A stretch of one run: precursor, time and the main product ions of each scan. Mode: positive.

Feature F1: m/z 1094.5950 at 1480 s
341.2323 9
493.3034 46
569.3829 6
609.4794 6
625.4924 65
777.4862 100
778.4395 2
813.9633 2
869.6233 5
909.5797 80
910.4851 3
995.6985 3
1007.6849 3
1050.7262 2
1058.8976 4
1076.8120 5
1077.8400 4

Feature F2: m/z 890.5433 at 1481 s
241.2226 51
287.1789 9
301.2004 31
427.3668 52
441.3790 27
487.3386 68
609.6170 3
613.4875 34
615.3961 13
627.4854 94
628.3867 2
673.4326 100
674.4752 2
741.5236 3
755.5674 10
813.6189 67
873.6708 3

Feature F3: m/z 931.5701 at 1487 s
255.2654 8
309.2772 100
310.2853 23
323.3362 10
335.1750 5
353.3240 5
675.2302 9
676.1426 6
691.5688 8
812.6469 9
841.6881 5
846.6917 6
872.6771 10
895.6378 5
899.9698 7
912.8108 10
913.7462 35
914.7209 19

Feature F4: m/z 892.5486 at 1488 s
241.2028 48
242.1813 31
301.1415 20
302.1570 18
427.3189 25
428.3514 28
429.3363 24
442.3942 22
487.2972 29
488.3044 50
489.3102 45
615.4849 28
627.5350 20
628.5137 47
629.4933 92
674.4253 54
675.4291 100
815.6202 93

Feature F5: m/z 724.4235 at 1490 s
241.2635 100
255.2485 8
283.2943 5
287.2679 4
301.2031 70
309.3284 6
321.1505 15
387.3280 2
427.3654 37
441.4030 79
447.3216 6
461.3631 25
507.2765 53
647.4531 55
675.2343 5
705.5658 3
706.7511 14
707.5575 26

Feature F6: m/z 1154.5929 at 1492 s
309.3274 12
605.2588 23
788.6361 18
828.9359 15
866.7228 14
874.6925 16
898.8735 13
991.9304 16
1003.7594 17
1016.0137 17
1067.7230 13
1099.8473 14
1106.1268 24
1119.8064 16
1122.7626 19
1136.9403 100
1137.7921 68
1138.5085 18

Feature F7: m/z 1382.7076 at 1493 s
419.1918 15
420.4147 4
569.3897 7
609.4373 4
703.3938 24
704.5679 30
853.5015 9
854.5214 10
987.5223 32
988.5815 87
1126.7030 5
1138.6710 11
1178.6537 4
1232.5980 10
1271.8069 11
1272.7435 88
1309.8767 4
1366.5364 100

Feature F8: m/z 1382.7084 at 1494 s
419.2455 25
569.4563 8
609.3514 2
703.4868 35
705.9327 2
853.6282 15
880.6005 3
893.8264 4
987.6224 100
988.4124 3
1137.7208 14
1231.6188 8
1271.8047 90
1281.6577 2
1310.6001 5
1364.3784 2
1365.6561 73
1366.7615 4

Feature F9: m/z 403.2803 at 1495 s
146.1581 11
245.1777 6
269.2234 7
273.1869 7
277.1818 6
283.2635 20
289.3040 6
295.3102 6
329.1876 69
343.3538 7
345.3623 6
347.2788 12
357.4127 7
361.3381 6
367.3524 6
384.3557 20
385.3291 100
386.2253 18

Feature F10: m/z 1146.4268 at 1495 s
149.0226 100
193.0488 25
199.0744 36
217.0851 23
235.0956 34
341.0638 12
359.0750 9
383.1097 28
401.1213 48
427.1370 18
433.2250 6
469.1912 8
661.2238 9
667.2861 6
801.8829 5
895.3436 6
936.8598 6
944.3389 6

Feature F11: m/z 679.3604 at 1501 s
124.9995 4
133.0852 3
184.0727 100
185.0763 11
309.2779 9
423.1965 2

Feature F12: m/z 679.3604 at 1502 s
184.0934 64
185.0816 5
309.3067 67
397.4139 5
423.3639 10
441.5061 7
549.4836 6
563.4496 5
603.5551 5
605.6359 6
619.5747 11
620.5297 6
621.5505 29
642.7777 6
647.7421 9
660.8198 21
661.5938 100
662.4772 70

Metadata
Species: Homo sapiens
Mass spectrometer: LTQ Orbitrap Velos
Study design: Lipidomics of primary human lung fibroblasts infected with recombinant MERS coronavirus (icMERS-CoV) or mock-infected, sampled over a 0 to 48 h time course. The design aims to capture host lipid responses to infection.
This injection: time: 0 h; treatment: icMERS-CoV infection; method: lipidomics LC-MS/MS, HSST3 column, positive mode; material: primary lung fibroblasts
Study: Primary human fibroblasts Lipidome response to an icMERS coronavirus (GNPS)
